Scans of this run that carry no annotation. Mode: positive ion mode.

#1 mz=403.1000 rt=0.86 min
403.0981 100.00, 388.1798 7.64, 385.4694 6.69, 222.1711 10.54,
182.0811 7.81, 167.0347 6.77, 164.0701 11.48, 142.8616 6.40,
140.0683 12.93, 97.0282 9.54, 85.0287 10.25, 72.0813 8.59,
70.0656 11.25, 69.0340 6.16, 65.0817 7.65, 51.9111 6.19

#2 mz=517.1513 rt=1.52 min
517.1509 100.00, 272.7191 6.62, 140.1726 5.92, 99.0440 11.71,
85.0288 7.88, 72.0811 8.93

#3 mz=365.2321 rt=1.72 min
365.2324 100.00, 348.1115 8.18, 329.2106 8.81, 311.2005 18.08,
236.1873 15.93, 173.0930 8.45, 166.0863 13.07, 159.1170 8.03,
157.1015 12.44, 145.1012 8.74, 143.0844 8.01, 133.1015 7.63,
131.0852 9.70, 120.0809 10.21, 119.0853 9.51, 113.0059 10.28,
105.0699 8.28, 93.0702 9.61, 86.0968 8.93, 84.0809 7.75,
81.0702 8.50, 70.0655 11.43

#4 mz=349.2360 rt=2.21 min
349.2386 98.44, 331.2268 97.27, 313.2161 97.56, 295.2047 96.44,
269.1892 50.78, 182.0811 46.53, 171.1174 52.73, 159.1175 57.32,
157.1011 51.86, 147.1170 44.43, 147.0806 62.60, 145.1013 61.77,
133.1013 52.59, 131.0854 53.52, 121.1013 49.78, 119.0858 62.50,
107.0855 49.44, 105.0701 57.47, 95.0855 51.32, 86.0966 100.00,
81.0701 51.37, 70.0655 57.08

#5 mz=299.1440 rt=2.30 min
299.1453 100.00, 282.1338 15.17, 281.1887 7.81, 263.0931 7.28,
253.1954 10.39, 193.1382 7.01, 163.1119 6.50, 159.1170 9.25,
145.1013 8.88, 133.1008 8.04, 126.0916 8.58, 121.1008 6.86,
109.0286 9.08, 107.0855 8.36, 105.0698 6.45, 95.0856 9.24,
93.0698 10.06, 86.0965 9.05, 84.0810 11.09, 83.0856 10.06,
81.0699 11.02, 70.0654 10.31

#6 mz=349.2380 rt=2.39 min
349.2404 100.00, 331.2264 33.98, 331.1899 18.21, 313.2155 27.39,
295.2048 25.05, 274.1185 27.39, 271.2050 18.04, 253.1951 28.71,
242.1253 21.92, 159.1169 21.95, 156.0769 31.01, 147.1167 23.91,
145.1012 25.32, 133.1011 25.76, 131.0855 18.26, 119.0855 18.68,
110.0713 20.78, 107.0853 20.01, 105.0700 22.53, 95.0855 26.20,
93.0699 19.68, 81.0700 27.81

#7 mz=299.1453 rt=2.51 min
299.1456 100.00, 263.1622 5.26, 253.1950 4.68, 253.1583 3.54,
245.1534 5.14, 149.0961 3.56, 145.1013 5.07, 133.1012 3.70,
131.0855 3.86, 126.0911 3.68, 123.0804 3.56, 121.1011 3.37,
119.0857 4.34, 107.0856 4.78, 105.0697 3.68, 95.0854 7.02,
93.0699 4.00, 83.0856 5.11, 81.0702 6.22, 79.0543 3.31,
70.0654 3.69, 69.0704 3.96

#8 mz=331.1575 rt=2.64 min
331.1619 100.00, 313.2152 8.23, 313.1789 4.07, 295.2044 4.53,
295.1686 4.14, 285.1840 6.26, 267.1735 10.13, 249.1654 4.90,
149.0598 4.02, 147.1169 6.34, 145.1010 6.48, 133.1012 6.88,
131.0855 6.88, 121.1012 4.29, 119.0856 5.07, 109.1011 4.31,
107.0855 7.54, 105.0698 5.96, 95.0856 5.57, 93.0699 5.66,
85.0649 4.01, 81.0700 8.37

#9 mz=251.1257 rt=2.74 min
251.1252 100.00, 233.1531 12.00, 233.1167 8.44, 229.0734 7.48,
205.1589 11.21, 191.1066 6.41, 187.1478 11.17, 187.1118 8.62,
159.1169 7.90, 147.1168 6.01, 145.1010 9.84, 133.1016 5.52,
131.0857 7.33, 121.1010 5.51, 107.0857 8.53, 105.0698 7.60,
104.1068 9.31, 95.0855 8.35, 93.0699 7.93, 84.0811 7.12,
81.0701 9.11, 56.9652 5.58

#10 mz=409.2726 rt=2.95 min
409.2735 100.00, 363.2705 13.39, 251.1799 24.93, 209.1329 15.86,
195.1173 13.72, 165.1275 15.71, 159.1170 12.65, 157.1011 27.05,
155.0851 15.93, 145.1013 18.74, 140.0684 16.39, 131.0852 12.85,
126.0913 14.73, 121.1013 15.45, 119.0857 19.25, 113.0961 21.15,
107.0855 16.58, 105.0698 13.21, 95.0855 27.44, 93.0699 14.49,
83.0855 12.59, 81.0701 23.49

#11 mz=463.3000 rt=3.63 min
445.2927 58.11, 427.2802 85.11, 409.2691 65.33, 315.2321 38.48,
297.2196 55.52, 187.1485 40.89, 185.1327 38.13, 173.1324 40.41,
171.1167 43.97, 161.1326 36.96, 159.1166 55.71, 147.1170 48.58,
145.1013 48.93, 139.0754 40.67, 133.1011 56.20, 121.1012 62.06,
119.0854 75.98, 109.1012 83.45, 107.0856 78.86, 95.0855 100.00,
93.0700 45.02, 81.0700 72.56

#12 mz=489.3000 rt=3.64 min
447.2717 81.39, 293.2259 66.34, 253.1954 52.61, 187.1481 54.54,
185.1327 58.66, 183.1167 65.28, 173.1328 53.82, 159.1170 81.85,
147.1169 63.20, 145.1015 63.35, 135.1167 53.59, 133.1011 58.59,
123.1167 65.51, 121.1011 100.00, 119.0854 56.88, 115.0754 60.06,
109.1012 99.55, 107.0854 90.70, 95.0856 91.30, 93.0699 62.41,
81.0701 75.68, 71.0494 65.73

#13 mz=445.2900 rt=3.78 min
427.2780 83.35, 409.2675 77.09, 391.2609 45.12, 275.1632 46.90,
251.1799 40.30, 211.1484 44.35, 185.1322 43.58, 173.0960 67.02,
171.1166 52.23, 159.1168 70.94, 157.1011 51.03, 147.1168 54.61,
145.1012 62.83, 133.1012 52.07, 121.1012 75.34, 119.0855 62.88,
109.1012 79.32, 107.0856 81.71, 105.0697 43.98, 95.0856 100.00,
93.0698 51.48, 81.0701 72.16

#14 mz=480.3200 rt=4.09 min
445.2915 72.85, 427.2796 90.92, 409.2696 66.99, 335.1896 44.29,
307.2407 42.38, 297.2209 47.39, 161.1327 43.70, 159.1168 55.96,
157.1012 50.20, 149.0961 74.32, 147.1171 55.18, 145.1011 44.75,
133.1013 53.12, 121.1011 69.29, 119.0856 55.76, 109.1011 100.00,
107.0856 66.46, 95.0855 92.43, 93.0699 49.73, 81.0701 77.59,
75.0266 89.26, 69.0702 43.99

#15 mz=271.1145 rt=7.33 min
271.1151 100.00, 162.9974 6.03, 157.8807 4.32, 135.0038 4.69,
91.1195 3.59

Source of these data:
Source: Rattus norvegicus
Acquired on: Q Exactive
Material: feces
Dataset: ONR RatStudy
Tags: Sleep Deprivation
